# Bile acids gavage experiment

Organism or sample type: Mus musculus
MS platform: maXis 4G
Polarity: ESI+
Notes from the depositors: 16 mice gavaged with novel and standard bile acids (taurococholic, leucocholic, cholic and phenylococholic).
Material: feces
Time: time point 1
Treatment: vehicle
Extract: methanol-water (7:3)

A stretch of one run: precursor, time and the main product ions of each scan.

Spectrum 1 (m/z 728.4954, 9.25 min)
# m/z|Abundance
133.090|192
177.116|99
184.074|999
191.128|169
257.133|103
306.282|94
339.280|59
363.283|179
364.285|94
447.297|60

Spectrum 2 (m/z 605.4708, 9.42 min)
# m/z|Abundance
135.003|68
152.124|64
198.978|59
255.127|61
309.121|164
321.114|61
377.216|61
491.321|63
499.434|61
605.478|999

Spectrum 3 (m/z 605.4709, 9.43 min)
# m/z|Abundance
90.979|28
173.131|40
240.918|41
307.223|449
308.227|125
309.112|36
309.225|27
321.238|217
322.245|43
605.471|999

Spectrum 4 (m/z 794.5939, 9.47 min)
# m/z|Abundance
146.979|97
164.010|66
184.075|999
185.075|105
191.127|66
205.146|78
439.304|73
607.556|78
651.542|66
731.490|70

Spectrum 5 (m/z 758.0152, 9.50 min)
# m/z|Abundance
133.088|67
147.105|84
159.140|41
161.121|61
177.115|51
184.075|999
191.129|40
213.120|50
227.122|47
231.157|50

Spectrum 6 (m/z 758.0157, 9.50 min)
# m/z|Abundance
89.065|89
133.090|95
145.127|50
177.116|84
184.075|999
191.126|59
205.139|56
233.141|48
361.263|49
417.258|75

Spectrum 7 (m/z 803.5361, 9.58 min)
# m/z|Abundance
101.066|159
133.088|219
177.113|143
184.074|300
203.162|127
227.124|142
301.139|120
413.267|999
414.268|291
415.262|124

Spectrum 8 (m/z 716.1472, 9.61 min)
# m/z|Abundance
133.087|138
157.121|87
159.138|96
177.114|98
184.075|999
205.143|80
279.129|88
339.289|78
577.512|145
714.547|86

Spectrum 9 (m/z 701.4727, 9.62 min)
# m/z|Abundance
133.091|103
145.123|91
184.072|115
226.952|129
279.267|130
313.272|210
339.288|999
340.293|167
364.260|271
561.519|176

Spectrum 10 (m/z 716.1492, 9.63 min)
# m/z|Abundance
103.077|119
117.098|75
133.094|118
143.115|87
184.074|999
217.136|77
227.132|89
243.126|118
271.148|79
577.523|182

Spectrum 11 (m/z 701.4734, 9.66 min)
# m/z|Abundance
133.092|128
177.114|151
184.073|134
233.179|112
313.271|136
339.290|999
340.291|219
364.259|292
365.265|143
561.518|163

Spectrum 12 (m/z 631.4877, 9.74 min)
# m/z|Abundance
129.022|40
197.115|52
226.954|67
237.120|44
321.238|556
322.247|68
332.884|42
333.238|999
334.243|165
631.493|90
